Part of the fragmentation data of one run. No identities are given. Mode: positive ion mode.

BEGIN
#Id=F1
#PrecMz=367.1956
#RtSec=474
97.970 | 4%
169.054 | 4%
216.976 | 4%
228.069 | 4%
264.270 | 7%
300.888 | 5%
338.239 | 12%
339.243 | 5%
356.251 | 6%
367.195 | 100%
END

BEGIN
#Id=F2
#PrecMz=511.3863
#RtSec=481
180.958 | 9%
198.970 | 12%
216.979 | 18%
258.043 | 12%
264.269 | 31%
265.273 | 10%
362.260 | 49%
362.765 | 31%
363.262 | 11%
371.266 | 100%
371.767 | 50%
372.268 | 12%
380.270 | 47%
380.774 | 21%
END

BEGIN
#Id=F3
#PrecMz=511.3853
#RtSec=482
180.957 | 10%
184.075 | 7%
198.970 | 16%
216.978 | 14%
258.043 | 18%
264.270 | 38%
265.274 | 9%
362.260 | 44%
362.761 | 25%
371.265 | 100%
371.768 | 47%
372.270 | 14%
380.270 | 36%
380.771 | 23%
END

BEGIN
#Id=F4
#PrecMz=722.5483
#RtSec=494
86.096 | 6%
146.983 | 21%
184.074 | 51%
203.181 | 7%
279.271 | 9%
361.274 | 57%
362.276 | 11%
364.262 | 13%
520.507 | 7%
542.491 | 100%
543.495 | 29%
583.510 | 7%
666.483 | 96%
667.487 | 30%
END

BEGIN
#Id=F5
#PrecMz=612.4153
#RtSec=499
466.282 | 3%
557.163 | 3%
612.415 | 100%
END

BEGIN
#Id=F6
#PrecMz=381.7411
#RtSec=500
184.071 | 5%
295.195 | 10%
313.206 | 49%
331.215 | 100%
332.220 | 16%
333.218 | 8%
343.198 | 20%
349.228 | 8%
361.206 | 14%
END

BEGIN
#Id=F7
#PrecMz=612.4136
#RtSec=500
609.312 | 2%
612.415 | 100%
END

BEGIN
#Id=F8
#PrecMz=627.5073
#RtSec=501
258.042 | 6%
261.158 | 5%
264.269 | 6%
283.267 | 5%
362.262 | 27%
362.759 | 8%
371.265 | 100%
371.767 | 45%
380.271 | 47%
380.772 | 29%
381.276 | 5%
389.270 | 9%
542.002 | 5%
624.033 | 25%
END

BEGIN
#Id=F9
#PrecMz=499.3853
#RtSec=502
180.956 | 19%
184.074 | 15%
198.968 | 25%
216.980 | 22%
258.040 | 23%
264.267 | 29%
362.261 | 65%
362.762 | 50%
371.265 | 100%
371.767 | 52%
372.271 | 15%
380.271 | 39%
380.773 | 21%
497.284 | 18%
END

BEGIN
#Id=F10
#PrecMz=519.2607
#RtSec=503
184.075 | 2%
216.981 | 2%
258.044 | 3%
261.156 | 2%
264.269 | 4%
362.260 | 12%
362.763 | 5%
371.265 | 19%
371.767 | 8%
372.271 | 2%
380.270 | 10%
380.769 | 3%
516.395 | 2%
519.261 | 100%
END

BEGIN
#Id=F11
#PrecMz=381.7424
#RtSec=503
295.194 | 15%
313.204 | 42%
314.204 | 6%
331.216 | 100%
332.219 | 13%
343.197 | 15%
344.189 | 7%
349.226 | 8%
361.198 | 6%
END

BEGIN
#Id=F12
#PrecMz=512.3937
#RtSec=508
180.959 | 15%
198.967 | 15%
216.979 | 17%
248.148 | 12%
258.043 | 16%
264.268 | 35%
362.262 | 56%
362.762 | 25%
371.263 | 100%
371.768 | 48%
372.264 | 13%
380.270 | 32%
380.773 | 19%
436.214 | 14%
END

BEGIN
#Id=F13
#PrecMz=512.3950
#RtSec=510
198.968 | 9%
216.980 | 11%
258.041 | 16%
261.156 | 10%
264.271 | 27%
362.261 | 60%
362.762 | 28%
363.266 | 12%
371.267 | 100%
371.767 | 62%
372.266 | 12%
380.269 | 39%
380.771 | 12%
436.217 | 11%
END

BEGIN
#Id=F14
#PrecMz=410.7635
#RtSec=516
86.098 | 10%
125.001 | 12%
163.017 | 13%
184.076 | 15%
198.967 | 9%
258.039 | 13%
264.272 | 10%
319.195 | 20%
337.206 | 100%
338.210 | 17%
355.213 | 10%
362.260 | 10%
371.266 | 14%
371.768 | 10%
END

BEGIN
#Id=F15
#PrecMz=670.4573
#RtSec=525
283.264 | 13%
284.265 | 4%
311.296 | 18%
447.297 | 2%
667.413 | 2%
667.635 | 2%
668.619 | 12%
670.456 | 100%
END

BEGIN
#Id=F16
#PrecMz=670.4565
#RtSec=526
283.265 | 12%
284.265 | 2%
311.297 | 14%
312.300 | 2%
667.613 | 1%
668.620 | 7%
670.457 | 100%
END

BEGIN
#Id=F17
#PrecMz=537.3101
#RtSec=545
184.074 | 7%
478.336 | 3%
534.332 | 4%
537.311 | 100%
END

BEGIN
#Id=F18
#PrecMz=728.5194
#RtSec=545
146.982 | 100%
184.074 | 91%
362.278 | 13%
523.474 | 38%
524.475 | 14%
542.492 | 14%
544.506 | 21%
545.455 | 36%
666.482 | 14%
668.496 | 42%
669.444 | 46%
669.500 | 18%
670.448 | 19%
728.516 | 78%
END

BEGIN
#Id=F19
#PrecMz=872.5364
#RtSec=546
86.097 | 4%
146.983 | 19%
184.073 | 4%
599.499 | 4%
600.505 | 4%
621.486 | 32%
622.486 | 14%
745.480 | 45%
746.481 | 21%
747.490 | 5%
804.553 | 100%
805.555 | 53%
806.559 | 14%
807.560 | 4%
END

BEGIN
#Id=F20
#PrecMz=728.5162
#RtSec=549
86.097 | 6%
146.982 | 52%
184.074 | 100%
523.473 | 20%
524.477 | 10%
542.490 | 6%
544.510 | 7%
545.453 | 21%
546.458 | 8%
585.523 | 6%
668.500 | 8%
669.450 | 24%
670.447 | 10%
728.510 | 52%
END

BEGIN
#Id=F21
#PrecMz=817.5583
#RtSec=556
146.982 | 40%
184.074 | 100%
621.485 | 21%
622.487 | 12%
647.502 | 18%
648.507 | 12%
673.515 | 20%
745.476 | 20%
771.495 | 23%
772.496 | 12%
804.546 | 30%
805.554 | 14%
814.542 | 19%
815.548 | 12%
END

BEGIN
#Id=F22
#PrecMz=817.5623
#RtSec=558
146.983 | 31%
164.009 | 15%
184.075 | 100%
621.485 | 25%
647.503 | 19%
673.515 | 19%
745.474 | 17%
746.480 | 12%
771.494 | 30%
772.499 | 14%
804.551 | 31%
805.557 | 19%
814.545 | 18%
815.548 | 14%
END

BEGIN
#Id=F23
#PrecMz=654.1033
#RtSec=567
283.261 | 21%
311.294 | 32%
370.330 | 9%
398.370 | 12%
652.428 | 6%
654.100 | 100%
END

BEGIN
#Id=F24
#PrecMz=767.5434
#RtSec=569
146.983 | 34%
184.074 | 60%
341.307 | 18%
342.308 | 7%
549.484 | 7%
571.474 | 6%
597.486 | 12%
627.535 | 100%
628.539 | 45%
629.538 | 10%
695.464 | 9%
721.474 | 11%
754.536 | 20%
755.542 | 10%
END

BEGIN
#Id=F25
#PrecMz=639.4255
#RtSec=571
311.295 | 9%
390.853 | 5%
639.423 | 100%
END

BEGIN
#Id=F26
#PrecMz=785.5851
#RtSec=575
86.096 | 2%
146.983 | 11%
184.074 | 100%
185.077 | 6%
577.510 | 3%
598.490 | 5%
599.492 | 5%
649.518 | 2%
722.477 | 3%
723.483 | 6%
781.554 | 4%
782.563 | 13%
783.567 | 4%
785.590 | 2%
END

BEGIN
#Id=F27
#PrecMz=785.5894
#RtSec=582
86.097 | 3%
146.982 | 12%
184.074 | 100%
185.078 | 5%
576.509 | 3%
577.510 | 3%
598.489 | 4%
599.495 | 5%
722.480 | 4%
723.482 | 5%
781.556 | 3%
782.559 | 12%
783.566 | 4%
785.588 | 4%
END

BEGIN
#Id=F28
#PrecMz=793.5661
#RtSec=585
120.967 | 37%
146.982 | 74%
164.009 | 78%
184.074 | 100%
627.539 | 33%
649.518 | 71%
650.522 | 36%
721.479 | 34%
747.491 | 49%
748.497 | 30%
780.550 | 66%
781.557 | 31%
790.538 | 73%
791.541 | 36%
END

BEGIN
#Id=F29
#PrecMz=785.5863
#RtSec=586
86.096 | 3%
146.982 | 13%
184.074 | 100%
185.078 | 4%
576.507 | 2%
577.510 | 2%
598.491 | 4%
599.492 | 5%
722.483 | 3%
723.482 | 5%
781.557 | 3%
782.560 | 11%
783.567 | 3%
785.590 | 3%
END

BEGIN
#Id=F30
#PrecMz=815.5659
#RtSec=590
86.096 | 5%
146.985 | 16%
184.076 | 46%
207.997 | 5%
597.487 | 5%
609.523 | 4%
721.482 | 5%
755.499 | 16%
756.509 | 7%
780.553 | 8%
781.557 | 6%
812.522 | 35%
813.527 | 12%
815.564 | 100%
END

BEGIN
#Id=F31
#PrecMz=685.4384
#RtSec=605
283.263 | 4%
297.281 | 16%
311.295 | 42%
312.299 | 10%
398.364 | 8%
682.639 | 28%
682.793 | 19%
683.124 | 20%
683.462 | 10%
683.628 | 11%
685.435 | 100%
END

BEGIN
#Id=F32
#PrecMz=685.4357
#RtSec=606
226.951 | 5%
283.261 | 8%
297.280 | 17%
311.295 | 45%
312.300 | 9%
398.367 | 7%
682.635 | 15%
682.792 | 20%
683.131 | 24%
683.419 | 7%
683.465 | 20%
683.641 | 8%
683.796 | 10%
685.439 | 100%
END

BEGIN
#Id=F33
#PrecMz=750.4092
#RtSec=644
90.978 | 1%
226.951 | 2%
361.275 | 4%
611.527 | 1%
709.382 | 100%
710.286 | 2%
710.385 | 45%
711.183 | 1%
711.381 | 44%
712.380 | 20%
713.383 | 3%
750.406 | 2%
END

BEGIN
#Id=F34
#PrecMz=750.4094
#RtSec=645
158.961 | 1%
216.926 | 1%
226.951 | 3%
265.966 | 1%
361.272 | 3%
693.343 | 2%
709.381 | 100%
710.238 | 1%
710.387 | 50%
711.380 | 55%
712.385 | 20%
713.390 | 3%
750.412 | 2%
END

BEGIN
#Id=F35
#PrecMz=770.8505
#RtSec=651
90.977 | 6%
158.965 | 18%
164.012 | 2%
226.953 | 100%
227.956 | 3%
265.965 | 5%
294.937 | 5%
362.926 | 20%
430.912 | 12%
END

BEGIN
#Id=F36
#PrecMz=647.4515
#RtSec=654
129.988 | 15%
147.116 | 5%
158.966 | 12%
189.163 | 4%
226.954 | 18%
265.967 | 4%
291.119 | 9%
304.977 | 5%
347.174 | 12%
403.242 | 4%
441.286 | 12%
647.457 | 100%
END

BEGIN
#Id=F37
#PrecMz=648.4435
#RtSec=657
90.977 | 5%
107.968 | 4%
158.966 | 11%
226.950 | 17%
243.944 | 6%
291.119 | 3%
304.971 | 3%
330.887 | 5%
347.182 | 7%
441.296 | 3%
648.446 | 100%
END

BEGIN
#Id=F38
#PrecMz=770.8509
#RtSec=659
90.977 | 4%
129.987 | 2%
158.965 | 15%
184.075 | 3%
226.952 | 100%
227.957 | 5%
228.956 | 2%
265.943 | 2%
265.967 | 4%
294.943 | 6%
362.926 | 17%
363.929 | 2%
430.913 | 9%
END

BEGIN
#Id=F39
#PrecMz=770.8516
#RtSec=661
90.978 | 5%
158.966 | 15%
164.013 | 2%
226.953 | 100%
227.953 | 5%
265.965 | 5%
294.939 | 4%
362.927 | 22%
430.913 | 10%
431.933 | 2%
498.892 | 3%
END

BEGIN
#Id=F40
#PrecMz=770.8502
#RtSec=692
90.978 | 4%
158.966 | 18%
226.953 | 100%
227.956 | 2%
228.953 | 2%
265.964 | 5%
294.938 | 5%
362.927 | 23%
363.929 | 2%
430.916 | 11%
431.917 | 2%
498.902 | 4%
END

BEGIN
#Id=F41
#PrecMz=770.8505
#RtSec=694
90.976 | 5%
129.989 | 2%
158.966 | 24%
226.952 | 100%
227.955 | 5%
228.951 | 2%
243.942 | 1%
265.962 | 5%
294.940 | 8%
295.948 | 2%
362.927 | 22%
430.915 | 12%
431.915 | 2%
498.904 | 3%
END

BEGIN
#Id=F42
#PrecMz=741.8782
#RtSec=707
90.977 | 10%
129.988 | 14%
158.965 | 34%
197.973 | 11%
226.951 | 69%
265.963 | 100%
266.967 | 15%
294.941 | 5%
333.956 | 10%
362.924 | 13%
401.938 | 19%
469.929 | 9%
END

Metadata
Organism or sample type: Mus musculus
Acquired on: impact
Preparation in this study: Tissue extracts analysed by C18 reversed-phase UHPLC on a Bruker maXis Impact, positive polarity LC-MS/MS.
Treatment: GBS colonization
Method: C18 RP-UHPLC positive maXis Impact
Material: cervix
Tags: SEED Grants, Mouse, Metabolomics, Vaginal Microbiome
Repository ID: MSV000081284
